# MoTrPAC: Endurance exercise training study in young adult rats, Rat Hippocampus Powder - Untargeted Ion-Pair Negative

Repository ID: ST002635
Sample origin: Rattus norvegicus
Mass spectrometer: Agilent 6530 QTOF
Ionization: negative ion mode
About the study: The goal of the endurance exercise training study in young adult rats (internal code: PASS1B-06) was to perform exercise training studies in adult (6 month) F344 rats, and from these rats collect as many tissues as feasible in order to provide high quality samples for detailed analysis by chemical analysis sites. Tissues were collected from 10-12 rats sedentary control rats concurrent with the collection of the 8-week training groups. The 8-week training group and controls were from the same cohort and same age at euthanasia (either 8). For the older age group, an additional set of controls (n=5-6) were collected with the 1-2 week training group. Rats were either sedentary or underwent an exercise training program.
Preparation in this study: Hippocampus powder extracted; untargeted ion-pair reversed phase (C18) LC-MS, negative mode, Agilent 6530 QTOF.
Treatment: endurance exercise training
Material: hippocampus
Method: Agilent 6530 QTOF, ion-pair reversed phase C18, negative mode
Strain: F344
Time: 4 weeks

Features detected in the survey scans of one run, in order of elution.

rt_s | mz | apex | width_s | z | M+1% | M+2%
465 | 584.992 | 9.6e2 | 10 | - | - | -
466 | 570.079 | 2.5e3 | 7 | - | - | -
466 | 733.014 | 1.4e3 | 7 | - | - | -
466 | 801.067 | 1.4e3 | 5 | - | - | -
466 | 356.994 | 1.3e3 | 9 | - | - | -
466 | 570.958 | 1.1e3 | 6 | - | - | -
466 | 1015.019 | 1.0e3 | 5 | - | - | -
466 | 516.993 | 9.5e2 | 6 | - | - | -
467 | 451.003 | 3.7e3 | 6 | - | - | -
467 | 830.107 | 1.5e3 | 6 | - | - | -
468 | 168.991 | 2.0e3 | 7 | - | - | -
468 | 621.002 | 1.6e3 | 9 | - | - | -
468 | 711.030 | 1.4e3 | 5 | - | - | -
468 | 642.980 | 1.0e3 | 5 | - | - | -
470 | 702.134 | 2.7e3 | 5 | - | - | -
470 | 887.049 | 1.3e3 | 7 | - | - | -
470 | 338.988 | 1.1e3 | 6 | - | - | -
470 | 724.117 | 1.0e3 | 6 | - | - | -
471 | 268.916 | 3.4e3 | 11 | - | - | -
471 | 536.991 | 2.2e3 | 5 | - | - | -
471 | 797.021 | 2.2e3 | 7 | 1 | 31 | -
471 | 775.037 | 2.2e3 | 7 | - | - | -
471 | 1121.054 | 1.6e3 | 7 | - | - | -
471 | 442.986 | 1.3e3 | 7 | - | - | -
471 | 96.971 | 1.2e3 | 6 | - | - | -
471 | 520.983 | 1.1e3 | 4 | - | - | -
471 | 612.985 | 1.1e3 | 5 | - | - | -
471 | 560.199 | 1.1e3 | 6 | - | - | -
471 | 841.044 | 1.1e3 | 5 | - | - | -
471 | 1051.965 | 9.8e2 | 6 | - | - | -
471 | 865.067 | 9.3e2 | 8 | - | - | -
472 | 951.058 | 4.1e3 | 7 | 1 | 36 | 20
472 | 422.954 | 3.8e3 | 7 | - | - | -
472 | 691.027 | 3.2e3 | 6 | - | - | -
472 | 449.057 | 3.0e3 | 6 | - | - | -
472 | 627.067 | 2.6e3 | 5 | 1 | 27 | -
472 | 1185.059 | 2.3e3 | 6 | 1 | 49 | 32
472 | 685.008 | 2.1e3 | 6 | - | - | -
472 | 983.993 | 2.1e3 | 11 | 1 | 36 | -
472 | 509.016 | 2.1e3 | 6 | - | - | -
472 | 511.037 | 2.0e3 | 6 | - | - | -
472 | 706.992 | 1.8e3 | 7 | - | - | -
472 | 599.986 | 1.6e3 | 7 | - | - | -
472 | 967.022 | 1.6e3 | 6 | - | - | -
472 | 627.020 | 1.4e3 | 8 | - | - | -
472 | 1053.002 | 1.3e3 | 8 | - | - | -
472 | 471.039 | 1.3e3 | 5 | - | - | -
472 | 1143.036 | 1.3e3 | 7 | - | - | -
472 | 768.972 | 1.2e3 | 5 | - | - | -
472 | 606.982 | 1.2e3 | 5 | - | - | -
472 | 745.035 | 1.2e3 | 5 | - | - | -
472 | 465.020 | 1.1e3 | 4 | - | - | -
472 | 1101.052 | 1.1e3 | 6 | - | - | -
472 | 907.088 | 1.1e3 | 7 | - | - | -
472 | 690.015 | 1.1e3 | 7 | - | - | -
472 | 1049.032 | 1.0e3 | 7 | - | - | -
472 | 486.968 | 1.0e3 | 8 | - | - | -
472 | 1033.989 | 9.2e2 | 11 | - | - | -
473 | 861.026 | 3.8e3 | 7 | 1 | 37 | 26
473 | 427.014 | 2.6e3 | 7 | - | - | -
473 | 1163.080 | 2.5e3 | 6 | 1 | 47 | -
473 | 429.989 | 2.4e3 | 7 | - | - | -
473 | 1031.025 | 2.3e3 | 6 | - | - | -
473 | 767.021 | 2.3e3 | 6 | - | - | -
473 | 553.046 | 2.2e3 | 7 | - | - | -
473 | 423.966 | 2.1e3 | 8 | - | - | -
473 | 405.032 | 2.1e3 | 6 | - | - | -
473 | 789.004 | 2.1e3 | 6 | - | - | -
473 | 481.016 | 1.9e3 | 5 | - | - | -
473 | 422.995 | 1.5e3 | 4 | - | - | -
473 | 946.009 | 1.4e3 | 6 | - | - | -
473 | 713.010 | 1.2e3 | 5 | - | - | -
473 | 1113.038 | 1.2e3 | 5 | - | - | -
473 | 178.884 | 1.1e3 | 8 | - | - | -
474 | 754.024 | 4.2e3 | 6 | 1 | 30 | -
474 | 502.999 | 2.2e3 | 7 | - | - | -
474 | 1009.048 | 2.0e3 | 6 | 1 | 53 | -
474 | 492.984 | 1.8e3 | 7 | - | - | -
474 | 524.982 | 1.6e3 | 6 | - | - | -
474 | 769.990 | 1.1e3 | 5 | - | - | -
474 | 1036.036 | 1.0e3 | 6 | - | - | -
474 | 1040.039 | 9.9e2 | 13 | - | - | -
475 | 1135.020 | 1.0e3 | 11 | - | - | -
477 | 1032.036 | 1.6e3 | 6 | - | - | -
477 | 1010.057 | 1.3e3 | 8 | - | - | -
478 | 1019.051 | 2.5e3 | 4 | - | - | -
478 | 758.053 | 1.1e3 | 4 | - | - | -
478 | 923.988 | 1.0e3 | 6 | - | - | -
478 | 1184.980 | 9.5e2 | 4 | - | - | -
479 | 1049.070 | 4.1e3 | 5 | 1 | 40 | 21
479 | 1078.021 | 3.2e3 | 4 | 1 | 54 | -
479 | 1071.050 | 2.8e3 | 5 | 1 | 69 | -
479 | 422.924 | 2.6e3 | 5 | - | - | -
479 | 1041.030 | 2.4e3 | 7 | - | - | -
479 | 1087.020 | 2.0e3 | 4 | - | - | -
479 | 1094.026 | 1.5e3 | 11 | - | - | -
479 | 801.990 | 1.4e3 | 5 | - | - | -
479 | 1178.011 | 1.3e3 | 5 | - | - | -
479 | 792.991 | 1.1e3 | 5 | - | - | -
480 | 980.951 | 4.2e3 | 5 | - | - | -
480 | 1065.043 | 4.2e3 | 4 | - | - | -
480 | 816.999 | 3.9e3 | 5 | 1 | 42 | -
480 | 517.001 | 3.8e3 | 5 | 1 | 31 | -
480 | 1043.061 | 3.8e3 | 4 | 1 | 56 | -
480 | 622.036 | 3.6e3 | 5 | 1 | 29 | -
480 | 532.011 | 2.6e3 | 6 | - | - | -
480 | 268.897 | 1.6e3 | 5 | - | - | -
480 | 810.984 | 1.4e3 | 5 | - | - | -
480 | 866.987 | 1.4e3 | 4 | - | - | -
480 | 739.000 | 1.3e3 | 5 | - | - | -
480 | 1104.034 | 1.3e3 | 5 | - | - | -
480 | 992.040 | 1.3e3 | 4 | - | - | -
480 | 825.993 | 1.3e3 | 4 | - | - | -
480 | 444.984 | 1.0e3 | 5 | - | - | -
481 | 1097.065 | 4.3e3 | 4 | - | - | -
481 | 697.043 | 3.4e3 | 4 | - | - | -
481 | 1073.583 | 3.2e3 | 4 | - | - | -
481 | 754.008 | 3.1e3 | 4 | - | - | -
481 | 769.017 | 3.0e3 | 4 | - | - | -
481 | 1060.077 | 2.9e3 | 4 | 1 | 37 | -
481 | 782.064 | 2.5e3 | 4 | - | - | -
481 | 1195.994 | 1.4e3 | 4 | - | - | -
481 | 434.040 | 1.2e3 | 4 | - | - | -
481 | 851.977 | 1.2e3 | 4 | - | - | -
481 | 446.933 | 1.2e3 | 5 | - | - | -
481 | 592.027 | 1.0e3 | 4 | - | - | -
483 | 697.087 | 2.5e3 | 5 | - | - | -
484 | 754.062 | 3.1e3 | 6 | - | - | -
484 | 363.054 | 2.9e3 | 5 | - | - | -
484 | 1119.123 | 2.5e3 | 5 | - | - | -
484 | 348.087 | 2.0e3 | 4 | - | - | -
484 | 466.035 | 1.9e3 | 6 | - | - | -
484 | 770.072 | 1.6e3 | 5 | - | - | -
484 | 1126.114 | 1.6e3 | 5 | - | - | -
484 | 845.064 | 1.3e3 | 6 | - | - | -
484 | 854.048 | 1.2e3 | 6 | - | - | -
484 | 791.051 | 1.0e3 | 5 | - | - | -
484 | 913.608 | 9.5e2 | 5 | - | - | -
485 | 1139.102 | 2.7e3 | 5 | 1 | 52 | -
485 | 811.039 | 1.9e3 | 5 | 1 | 36 | -
485 | 826.052 | 1.6e3 | 6 | - | - | -
485 | 848.034 | 1.5e3 | 5 | - | - | -
485 | 1154.111 | 1.4e3 | 4 | 1 | 55 | -
485 | 867.049 | 1.3e3 | 7 | - | - | -
485 | 852.037 | 1.1e3 | 7 | - | - | -
485 | 911.030 | 1.1e3 | 9 | - | - | -
485 | 770.026 | 1.1e3 | 5 | - | - | -
486 | 460.021 | 2.1e3 | 5 | - | - | -
486 | 336.014 | 1.4e3 | 6 | - | - | -
486 | 542.023 | 1.1e3 | 6 | - | - | -
487 | 833.064 | 1.8e3 | 7 | - | - | -
487 | 1062.130 | 1.0e3 | 6 | - | - | -
488 | 721.056 | 1.5e3 | 9 | - | - | -
488 | 1047.123 | 1.2e3 | 6 | - | - | -
489 | 699.075 | 1.9e3 | 9 | - | - | -
489 | 982.021 | 1.4e3 | 25 | - | - | -
489 | 1084.113 | 1.2e3 | 4 | - | - | -
489 | 1069.100 | 9.6e2 | 7 | - | - | -
489 | 684.064 | 9.3e2 | 7 | - | - | -
490 | 706.046 | 9.2e2 | 7 | - | - | -
491 | 463.009 | 1.4e3 | 22 | - | - | -
491 | 381.009 | 1.3e3 | 12 | - | - | -
492 | 422.998 | 1.1e3 | 22 | - | - | -
494 | 554.204 | 9.8e2 | 7 | - | - | -
496 | 545.016 | 9.4e2 | 14 | - | - | -
498 | 161.914 | 1.1e3 | 18 | - | - | -
498 | 134.047 | 9.4e2 | 6 | - | - | -
500 | 356.103 | 1.1e3 | 8 | - | - | -
501 | 434.071 | 2.5e3 | 7 | 1 | 23 | -
501 | 519.049 | 1.1e3 | 5 | - | - | -
502 | 505.000 | 1.4e3 | 14 | - | - | -
502 | 658.260 | 1.0e3 | 11 | 1 | 49 | -
505 | 130.945 | 1.7e3 | 12 | - | - | -
507 | 1040.037 | 1.2e3 | 20 | - | - | -
509 | 526.028 | 3.1e3 | 17 | - | - | -
509 | 1084.648 | 3.0e3 | 3 | - | - | -
509 | 516.012 | 2.4e3 | 4 | - | - | -
509 | 529.003 | 1.7e3 | 5 | - | - | -
509 | 1122.112 | 1.4e3 | 12 | - | - | -
509 | 815.024 | 1.3e3 | 13 | - | - | -
509 | 907.608 | 1.2e3 | 11 | - | - | -
509 | 1035.142 | 1.1e3 | 4 | - | - | -
510 | 63.454 | 4.0e3 | 8 | - | - | -
510 | 606.086 | 3.7e3 | 15 | - | - | -
510 | 1070.149 | 3.7e3 | 11 | 2 | 92 | -
510 | 899.624 | 3.6e3 | 4 | 2 | 60 | -
510 | 1059.156 | 3.6e3 | 10 | 2 | 72 | -
510 | 794.060 | 3.3e3 | 13 | - | - | -
510 | 368.039 | 3.2e3 | 12 | - | - | -
510 | 896.618 | 2.2e3 | 10 | - | - | -
510 | 1063.669 | 2.2e3 | 11 | - | - | -
510 | 666.102 | 2.1e3 | 9 | - | - | -
510 | 670.093 | 1.8e3 | 11 | - | - | -
510 | 1013.164 | 1.7e3 | 9 | - | - | -
510 | 1057.181 | 1.7e3 | 12 | - | - | -
510 | 511.063 | 1.6e3 | 14 | - | - | -
510 | 749.039 | 1.3e3 | 12 | - | - | -
510 | 576.074 | 1.2e3 | 10 | - | - | -
510 | 507.022 | 1.2e3 | 15 | - | - | -
510 | 1074.660 | 1.2e3 | 10 | - | - | -
